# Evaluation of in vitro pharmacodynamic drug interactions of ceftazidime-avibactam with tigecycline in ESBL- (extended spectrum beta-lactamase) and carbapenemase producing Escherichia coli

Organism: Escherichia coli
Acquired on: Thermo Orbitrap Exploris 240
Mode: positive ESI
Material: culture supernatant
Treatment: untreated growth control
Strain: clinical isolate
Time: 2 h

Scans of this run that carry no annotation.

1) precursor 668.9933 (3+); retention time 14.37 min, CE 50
187.107,20|228.395,15|228.426,100
601.975,13|647.663,88|647.993,46
648.328,21|679.262,9|1277.523,8
1357.625,9

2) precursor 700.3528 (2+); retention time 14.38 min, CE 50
159.448,20|171.078,26|228.417,100
228.462,27|228.527,16|297.503,16
500.023,16|972.755,16|983.499,31
1117.752,17

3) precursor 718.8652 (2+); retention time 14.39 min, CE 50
171.076,19|187.108,38|228.399,30
228.429,46|625.305,20|683.332,13
718.867,100|843.792,15|1249.588,16
1420.435,15

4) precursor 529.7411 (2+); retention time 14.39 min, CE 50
228.412,100|244.504,10|263.501,12
518.832,12

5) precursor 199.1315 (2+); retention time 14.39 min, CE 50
56.049,8|70.029,11|84.044,7
84.081,100|85.084,8|86.097,9
110.071,42|116.034,20|156.077,43
228.417,29

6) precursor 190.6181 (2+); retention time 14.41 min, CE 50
56.050,8|84.081,100|85.084,8
86.096,8|95.061,3|110.071,44
156.077,38|157.080,6|228.398,4
228.429,15

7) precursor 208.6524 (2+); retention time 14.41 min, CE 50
60.056,9|70.065,100|84.044,11
84.081,99|86.096,15|112.087,12
130.086,15|181.097,12|228.409,17
242.198,9

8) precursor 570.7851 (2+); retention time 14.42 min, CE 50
129.102,62|153.464,13|185.645,13
228.407,100|228.439,25|244.109,13
417.457,13|724.001,13|769.389,15
979.229,13

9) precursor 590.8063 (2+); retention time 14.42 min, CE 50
129.102,45|154.195,36|228.423,100
244.166,50|287.584,41|478.772,42
590.804,60|712.331,67|797.300,41
852.431,83

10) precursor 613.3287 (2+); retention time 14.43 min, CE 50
166.096,29|167.093,48|195.088,39
228.382,75|228.394,67|228.441,88
239.115,100|497.391,31|613.333,49
793.454,31

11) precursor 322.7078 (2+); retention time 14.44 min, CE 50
70.065,12|72.081,10|84.081,100
86.097,18|90.112,5|129.102,7
175.119,11|201.124,7|228.406,21
516.312,12

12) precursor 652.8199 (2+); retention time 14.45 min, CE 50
139.430,20|171.077,25|228.430,60
325.229,22|374.690,25|652.823,100

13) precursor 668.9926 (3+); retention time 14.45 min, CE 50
171.077,20|187.107,35|228.421,72
435.428,19|647.663,100|647.998,83
668.995,27|1105.121,21|1793.854,18
1812.332,20

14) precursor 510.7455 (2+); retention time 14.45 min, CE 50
111.840,34|135.891,40|149.464,36
159.078,42|228.427,100

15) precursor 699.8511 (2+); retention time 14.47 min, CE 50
171.077,16|199.746,9|228.418,100
242.112,10|355.215,9|387.244,9
416.575,9|448.088,9|898.404,12
983.496,29

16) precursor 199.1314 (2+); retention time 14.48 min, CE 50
56.049,8|70.029,5|84.045,4
84.081,100|86.096,9|95.061,4
110.071,50|116.034,9|156.077,43
269.162,4

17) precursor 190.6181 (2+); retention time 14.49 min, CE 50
56.049,7|67.054,2|83.060,3
84.081,100|85.084,2|86.096,7
95.060,4|110.071,50|156.077,39
228.407,5

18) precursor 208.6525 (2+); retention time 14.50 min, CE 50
60.056,10|70.065,100|84.081,96
86.096,19|112.087,21|129.102,14
130.086,14|157.109,15|228.405,16
242.198,10

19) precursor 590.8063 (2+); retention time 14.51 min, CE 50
130.086,54|147.113,40|228.418,100
301.188,69|590.807,81|852.423,95
1056.573,42

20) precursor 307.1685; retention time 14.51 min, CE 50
70.065,38|84.081,100|110.071,66
145.090,28|177.094,31

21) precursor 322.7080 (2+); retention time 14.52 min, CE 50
70.065,12|72.081,11|84.044,5
84.081,100|86.096,24|129.102,7
175.119,9|201.123,5|228.417,51
516.315,12

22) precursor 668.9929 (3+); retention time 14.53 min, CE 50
175.453,7|228.396,23|228.428,100
264.185,6|349.696,7|647.661,14
1428.877,8|1556.341,8|1860.014,6
1958.932,6

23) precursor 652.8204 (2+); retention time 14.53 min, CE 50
207.902,13|223.121,12|228.418,100
228.883,14|229.759,12|244.095,12
513.331,13|652.817,14|814.682,15

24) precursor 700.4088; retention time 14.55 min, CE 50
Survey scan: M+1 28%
84.081,75|86.060,66|119.145,27
143.082,47|171.077,56|304.163,100

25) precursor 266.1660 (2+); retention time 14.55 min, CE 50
69.070,10|70.065,58|84.081,100
86.097,21|110.071,28|112.087,14
129.103,15|130.086,11|225.172,12
228.417,37

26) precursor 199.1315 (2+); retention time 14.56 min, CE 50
56.049,8|70.029,4|84.081,100
86.096,10|95.061,4|110.071,52
116.034,4|156.077,41|228.404,8
269.161,4

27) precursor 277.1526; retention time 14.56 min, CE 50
56.049,4|84.081,100|85.084,71
129.102,4|130.106,4|260.132,4

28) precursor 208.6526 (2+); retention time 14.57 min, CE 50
70.065,93|84.081,100|86.096,16
112.087,19|129.102,10|130.086,11
157.108,12|183.149,8|225.171,8
242.198,10

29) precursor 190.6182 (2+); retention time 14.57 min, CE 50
56.049,5|83.060,3|84.081,100
85.084,3|86.096,8|95.060,4
110.071,49|156.077,37|228.417,18
269.160,3

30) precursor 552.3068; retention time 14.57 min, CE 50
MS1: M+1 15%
65.993,41|84.081,100|126.832,41
232.034,47

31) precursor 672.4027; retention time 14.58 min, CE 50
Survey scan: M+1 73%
71.367,30|89.123,40|196.128,35
228.420,100|407.483,33

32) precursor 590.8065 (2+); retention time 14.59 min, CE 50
127.087,29|228.398,28|228.428,100
236.375,19|255.392,23|518.325,20
524.108,21|712.339,29|1146.089,27

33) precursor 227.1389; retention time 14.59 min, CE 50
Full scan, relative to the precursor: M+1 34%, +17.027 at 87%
58.065,100|68.049,44|70.065,78
147.950,38|153.139,83|181.134,97

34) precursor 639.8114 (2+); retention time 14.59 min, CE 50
133.874,6|158.278,6|168.004,6
228.412,100|582.301,10|639.813,27
912.307,6

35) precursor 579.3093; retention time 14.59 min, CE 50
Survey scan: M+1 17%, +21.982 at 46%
70.065,22|74.472,16|84.334,15
113.036,15|142.149,17|228.408,100
228.439,30

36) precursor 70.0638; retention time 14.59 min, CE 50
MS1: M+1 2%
43.054,1|68.049,1|70.065,100

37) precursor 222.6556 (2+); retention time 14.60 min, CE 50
60.056,27|70.065,100|86.097,15
112.088,8|117.629,7|175.119,14
194.591,7|228.397,28|228.429,68
288.203,8

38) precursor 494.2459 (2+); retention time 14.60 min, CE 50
113.042,15|129.102,37|145.060,16
156.640,14|173.056,17|190.432,14
228.405,100|228.437,45|331.208,18
784.508,16

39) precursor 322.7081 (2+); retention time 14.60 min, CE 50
70.065,16|72.664,12|84.081,100
86.096,17|88.481,11|129.102,13
228.426,65|265.059,13

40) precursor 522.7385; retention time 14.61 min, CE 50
68.583,27|70.065,100|75.720,25
80.572,24|94.762,27|174.677,25
220.714,24|228.402,53|228.431,50
307.306,28

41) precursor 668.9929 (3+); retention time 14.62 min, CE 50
228.404,100|228.435,60|269.960,27
324.357,26|475.343,26|624.315,31
647.664,88|647.996,55|648.327,51
978.565,31

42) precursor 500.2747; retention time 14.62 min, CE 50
70.065,10|111.749,5|191.962,6
225.127,7|228.417,100

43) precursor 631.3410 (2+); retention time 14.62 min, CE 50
186.719,11|187.072,13|219.023,11
228.417,100|631.337,27

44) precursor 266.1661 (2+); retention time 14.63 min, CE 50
60.056,13|70.065,60|84.081,100
110.072,17|112.087,21|129.103,15
130.087,16|157.108,12|225.172,12
228.420,14

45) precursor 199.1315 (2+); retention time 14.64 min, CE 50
52.183,9|54.492,9|70.029,18
82.065,10|84.081,100|86.096,25
110.072,35|116.034,11|156.077,30
228.417,95

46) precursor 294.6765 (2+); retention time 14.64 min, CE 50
66.731,13|77.807,13|84.081,100
86.096,22|129.102,16|130.086,12
194.564,14|197.104,14|228.405,58
228.436,26

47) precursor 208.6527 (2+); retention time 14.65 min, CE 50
70.065,100|84.044,14|84.081,70
86.097,13|112.087,21|129.102,12
130.086,11|174.135,9|181.097,11
228.423,20

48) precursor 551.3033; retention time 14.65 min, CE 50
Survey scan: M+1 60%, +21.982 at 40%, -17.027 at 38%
67.025,29|70.065,43|84.081,100
129.103,56

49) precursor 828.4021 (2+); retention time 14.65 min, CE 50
171.077,26|214.984,13|228.417,100
388.221,20|393.651,15|744.289,12
753.590,14|844.617,15|1240.597,24

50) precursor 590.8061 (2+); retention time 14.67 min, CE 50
173.902,17|228.418,100|302.989,15
311.565,17|779.905,22|1107.829,15

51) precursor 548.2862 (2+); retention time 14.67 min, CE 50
165.153,47|169.108,58|177.509,52
228.384,99|228.397,91|228.436,100
228.493,57|246.582,47|288.201,54
506.383,52

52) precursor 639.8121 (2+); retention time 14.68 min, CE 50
143.082,27|171.077,29|175.118,21
214.066,19|228.417,100|357.204,18
390.702,21|582.299,48|639.818,91
950.464,38

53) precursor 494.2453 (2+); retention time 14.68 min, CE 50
129.102,36|153.430,15|173.056,32
175.119,17|180.799,14|228.418,100
254.782,17|331.208,26|446.240,25
744.411,19

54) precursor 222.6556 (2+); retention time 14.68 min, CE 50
60.056,28|70.065,100|71.187,10
71.952,9|86.096,15|118.795,12
228.411,76

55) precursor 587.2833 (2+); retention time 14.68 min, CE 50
228.418,100|303.177,14|566.501,14
1057.459,17

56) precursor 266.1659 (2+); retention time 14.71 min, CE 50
60.056,8|69.070,9|70.065,61
84.081,100|110.071,16|112.087,12
129.102,14|130.087,15|225.172,10
242.199,9

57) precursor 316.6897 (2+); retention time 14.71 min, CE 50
70.065,16|74.060,17|84.081,74
86.097,14|129.102,11|228.409,100
228.441,22|241.129,15|334.623,6
449.558,6

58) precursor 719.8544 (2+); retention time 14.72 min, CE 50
171.077,38|219.733,17|228.428,38
518.828,23|615.561,17|634.806,25
719.854,100|741.334,20

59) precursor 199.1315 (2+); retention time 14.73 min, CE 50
70.065,18|72.081,24|74.096,18
84.081,100|86.097,64|110.071,68
116.034,23|156.077,31|180.255,19
228.422,74

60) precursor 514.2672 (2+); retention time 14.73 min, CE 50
178.520,22|228.356,23|228.417,100
256.555,20|514.273,35|552.276,20
566.402,18|840.393,21
